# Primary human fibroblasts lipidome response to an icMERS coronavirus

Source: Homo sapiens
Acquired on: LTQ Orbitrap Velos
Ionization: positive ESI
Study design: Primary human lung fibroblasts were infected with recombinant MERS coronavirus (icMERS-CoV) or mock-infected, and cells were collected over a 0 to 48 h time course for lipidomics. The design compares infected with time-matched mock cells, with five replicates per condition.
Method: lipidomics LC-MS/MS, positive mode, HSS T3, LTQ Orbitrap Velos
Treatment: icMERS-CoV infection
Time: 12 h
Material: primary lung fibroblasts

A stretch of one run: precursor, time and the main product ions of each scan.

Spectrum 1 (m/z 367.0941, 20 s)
#Peak m/z	Intensity
60.9181	4
126.9141	14
133.8394	4
174.0170	4
197.1368	7
204.0974	4
217.1150	7
219.1039	5
230.8393	4
232.9258	23
236.2639	4
240.9156	19
249.0518	20
279.1495	21
283.1037	21
295.0444	7
296.8549	4
307.7003	17
308.9798	100
317.0147	4
322.9404	24
324.3424	4
331.2548	24
339.3627	12
340.1317	42
348.2818	20

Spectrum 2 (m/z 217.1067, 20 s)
#Peak m/z	Intensity
51.0160	5
77.0986	5
84.9308	5
111.0028	14
130.0436	7
131.9362	5
152.1756	5
155.1620	33
155.9183	5
156.9326	35
157.9728	40
159.2033	11
169.9357	9
173.0377	100
173.9797	7
176.0323	21
178.9470	5
182.8836	9
196.1011	5
198.1357	7
199.1845	62
205.7690	5

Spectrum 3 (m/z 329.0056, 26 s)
#Peak m/z	Intensity
136.9672	4
138.9200	6
174.9910	15
176.9490	8
209.0310	7
229.1895	2
243.0842	4
250.9567	36
253.0753	100
255.1225	2
257.2060	3
262.9898	3
267.1176	2
269.1357	8
270.1262	12
271.0006	4
272.0166	4
276.2569	12
283.2770	6
284.0193	6
284.9753	6
288.2528	6
311.1547	10

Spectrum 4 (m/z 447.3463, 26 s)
#Peak m/z	Intensity
99.0008	27
136.8998	7
141.0818	48
164.9303	3
241.3062	5
289.1889	30
290.0287	7
307.1024	14
314.9158	13
333.9486	3
342.1428	8
343.1170	6
344.2043	5
346.9717	5
355.2500	3
367.2863	7
401.3070	4
405.2956	4
420.8158	6
429.3688	7
430.1680	7
431.3008	100
432.2897	18

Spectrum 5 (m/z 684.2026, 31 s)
#Peak m/z	Intensity
266.8983	7
280.9171	17
284.9847	12
308.6653	6
325.0790	10
340.9842	22
355.2288	21
371.1218	5
429.1491	100
563.6348	11
577.3523	10
639.7316	6
662.8227	4
666.7161	13
673.2079	29
684.1956	17

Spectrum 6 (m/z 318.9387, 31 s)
#Peak m/z	Intensity
97.0446	7
110.9679	14
113.0288	10
127.1256	12
132.9464	20
137.0835	17
151.9689	10
181.1285	21
185.8695	5
191.2048	14
199.1251	5
215.1599	9
231.1262	6
240.0739	10
242.2022	6
244.2116	11
259.1219	11
275.2120	33
301.0448	100
302.0134	12

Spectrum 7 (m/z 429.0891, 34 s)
#Peak m/z	Intensity
129.1392	8
141.0917	7
142.1178	4
146.9104	7
185.0397	4
187.1844	9
208.8908	18
265.1257	5
267.1987	10
269.1567	8
271.2769	11
272.3186	4
284.2672	10
288.2224	12
289.1378	4
316.3015	9
319.0129	100
320.0025	5
331.2256	4
341.0544	89
359.0268	29
367.2820	6
369.3136	19
377.1196	9
384.3244	12
384.9246	7
402.0860	16
411.2217	34

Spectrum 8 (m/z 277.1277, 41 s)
#Peak m/z	Intensity
125.0965	9
132.8940	10
137.1081	16
157.0437	15
163.0689	7
179.0927	11
203.0955	100
220.2512	5
231.1530	5
241.2559	11
249.2585	19
259.1550	55

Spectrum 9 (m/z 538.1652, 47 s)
#Peak m/z	Intensity
154.0179	2
222.1659	4
244.9408	5
281.0777	8
283.0166	23
299.1372	7
326.0427	3
400.0066	3
417.2987	3
453.7988	4
462.3701	7
504.5011	9
505.3586	36
521.0720	100
526.0332	14
527.0977	12

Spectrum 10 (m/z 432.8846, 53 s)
#Peak m/z	Intensity
109.1142	4
126.9965	3
144.8265	5
154.1080	4
189.0654	4
208.9911	4
211.0098	8
293.2736	15
298.2194	7
303.3185	4
308.6680	9
313.2480	3
317.0980	8
318.9340	9
320.9428	59
322.9746	47
333.2162	4
344.3405	9
345.1853	10
351.2367	5
369.2684	41
415.1578	100
416.2632	23

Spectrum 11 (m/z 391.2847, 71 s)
#Peak m/z	Intensity
113.0408	19
148.9565	100
166.9917	23
261.1250	12
279.1056	64
331.0424	3
373.0930	6
374.3151	5

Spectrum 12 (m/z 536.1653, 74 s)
#Peak m/z	Intensity
114.8472	5
149.0449	61
155.9110	7
219.7581	6
221.0842	11
275.1737	6
281.0509	100
299.0615	90
303.8991	6
326.9654	13
341.0186	9
344.9774	29
359.0291	13
406.3471	6
415.0350	20
457.3703	8
463.6797	8

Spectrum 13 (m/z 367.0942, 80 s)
#Peak m/z	Intensity
71.0300	2
81.0337	4
191.0601	4
195.0401	3
267.1259	14
284.8819	2
293.1755	6
303.2448	4
306.0481	7
307.1357	7
308.2563	6
309.0875	100
322.9137	5
331.2689	4
339.1301	7
340.1294	31
349.0781	38

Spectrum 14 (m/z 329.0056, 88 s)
#Peak m/z	Intensity
107.0490	2
233.2590	4
251.0455	47
252.9872	100
253.7398	8
271.3409	2
281.1537	4
283.3072	8
293.2804	3
301.1799	5
311.3445	14
320.8004	10

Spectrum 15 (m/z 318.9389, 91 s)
#Peak m/z	Intensity
98.9565	6
147.9099	3
153.0527	33
171.2065	7
221.1371	5
238.8759	17
255.3129	4
258.9454	9
268.2249	11
273.2899	7
274.0952	8
292.1685	6
298.9660	10
300.9704	100

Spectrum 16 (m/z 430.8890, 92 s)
#Peak m/z	Intensity
96.0198	11
98.9083	6
208.8833	10
211.0653	7
271.2224	9
308.9121	15
312.3766	10
319.0051	85
321.0196	100
327.0019	4
335.0548	15
341.0523	12
341.9955	31
343.0103	50
346.2529	17
359.0354	8
367.2449	8
368.4258	4
370.9467	11
385.2234	26
387.2062	22
388.2797	5
389.2033	8
404.0260	5
412.2293	8
413.0685	35
414.2308	4

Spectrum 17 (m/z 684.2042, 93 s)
#Peak m/z	Intensity
221.2092	10
295.0725	4
341.1674	21
359.0222	4
369.1936	8
371.1858	5
422.2076	8
429.0486	100
432.8676	5
451.1577	15
599.1232	8
603.9301	3
624.3621	7
666.0547	11
667.0228	5

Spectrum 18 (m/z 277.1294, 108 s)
#Peak m/z	Intensity
137.0363	16
203.1394	100
217.2386	6
230.8143	8
236.1177	4
241.2012	39
259.0745	32
260.1597	6

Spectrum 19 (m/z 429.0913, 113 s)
#Peak m/z	Intensity
129.0336	16
205.2097	5
209.0146	5
269.2403	7
270.7034	17
288.2127	18
290.1973	9
301.7077	10
312.1277	7
319.0128	45
320.1122	12
341.1669	100
359.0824	35
369.1840	5
370.3954	15
379.0579	6
385.1128	7
387.2579	20
394.4113	10
402.0867	4
403.1350	11
410.4054	9
411.4572	8
412.4941	5

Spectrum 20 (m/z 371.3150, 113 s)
#Peak m/z	Intensity
101.0874	6
119.0383	3
123.1253	3
129.0860	43
146.9391	34
177.0292	3
195.1077	5
241.2419	19
243.1811	9
253.2807	3
257.8832	11
259.2113	100
268.2464	33
284.1110	4
293.2889	3
294.2511	2
297.1864	5
298.9359	10
308.1232	3
309.2593	2
311.0744	8
312.2986	4
313.3812	6
326.0320	3
329.1395	6
353.1530	18
355.1345	43
356.1769	2

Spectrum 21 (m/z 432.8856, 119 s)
#Peak m/z	Intensity
137.1441	7
144.9735	12
176.8798	7
209.0268	27
210.8564	10
274.0995	28
293.2509	4
299.1077	7
319.1901	6
320.9383	66
323.0407	78
344.2310	10
359.1627	5
369.2159	11
372.7686	23
392.1635	12
397.1179	25
406.9828	8
415.2083	100
416.1874	23

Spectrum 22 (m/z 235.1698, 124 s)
#Peak m/z	Intensity
123.1071	7
135.0634	6
151.0119	16
174.8854	5
177.1630	16
179.0780	21
191.9586	4
193.9342	6
215.0120	15
217.1837	100
218.1008	18

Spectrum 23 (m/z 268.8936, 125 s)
#Peak m/z	Intensity
115.0347	4
123.0520	4
137.1216	12
141.0924	4
150.8425	5
157.1030	6
163.1661	7
164.9582	6
177.1387	8
193.0107	3
195.0860	5
199.1574	7
205.1007	5
227.1296	2
250.2645	3
251.1956	100
252.2569	3

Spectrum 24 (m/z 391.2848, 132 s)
#Peak m/z	Intensity
71.0265	11
113.0450	31
148.9796	100
166.9868	20
261.1562	11
279.1954	76
329.2175	3
331.2937	2

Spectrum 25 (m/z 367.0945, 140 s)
#Peak m/z	Intensity
173.1707	3
175.1215	5
208.9917	2
231.2699	5
235.7777	4
269.3053	7
291.1240	3
305.3664	7
307.0009	4
308.2614	6
309.1823	100
340.0906	26
349.3311	27

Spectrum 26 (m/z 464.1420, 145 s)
#Peak m/z	Intensity
237.1493	3
249.9030	8
265.1414	4
329.3238	10
336.3834	7
366.4000	4
374.9925	11
376.9510	5
382.1479	4
404.3013	9
406.8324	6
417.8259	3
419.4950	6
422.7954	8
426.0899	15
430.3475	11
432.4270	11
441.7470	9
445.8260	14
447.0934	100

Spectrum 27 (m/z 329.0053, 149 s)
#Peak m/z	Intensity
98.9967	5
137.0441	2
151.0541	4
174.8557	12
176.9456	3
205.1426	3
209.0811	7
230.9064	2
249.1860	9
250.0681	4
251.0236	73
253.0414	100
268.8895	3
283.3138	4
284.1418	7
311.0073	27
312.2755	5
313.0973	2
317.9025	4

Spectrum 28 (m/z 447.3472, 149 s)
#Peak m/z	Intensity
83.0722	7
98.9767	13
119.0826	3
141.1847	54
148.9845	10
167.0944	2
247.2707	5
276.8674	7
289.1405	43
307.2732	27
325.2648	4
341.1776	3
342.3682	3
343.3383	3
345.2114	5
350.2629	4
361.2171	3
366.3384	4
373.0090	5
384.0958	3
387.0499	3
402.2244	4
403.2513	5
407.1216	4
428.9318	10
430.3134	20
431.1236	100
432.2586	10

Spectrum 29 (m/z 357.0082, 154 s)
#Peak m/z	Intensity
114.0490	3
123.0454	2
141.0262	3
184.1301	6
240.9430	6
254.2271	10
257.1553	24
259.0420	9
276.9440	6
295.1162	21
296.8344	5
298.1445	11
299.1979	12
311.1356	17
313.1957	5
314.0633	3
329.2202	6
337.6706	7
338.2759	4
339.3753	40
340.3154	33
348.8197	100

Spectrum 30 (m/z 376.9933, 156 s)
#Peak m/z	Intensity
125.1575	6
135.0830	11
143.1649	14
149.0384	7
181.2065	7
183.0104	9
217.1339	22
232.2626	5
247.1193	8
257.1627	12
277.0240	19
278.9855	19
294.1511	10
297.0875	6
317.2745	5
323.7684	26
331.0532	42
332.2440	19
333.3093	8
335.3064	6
341.4243	18
342.2608	7
356.3769	14
359.2164	100
360.2559	24
368.9012	10
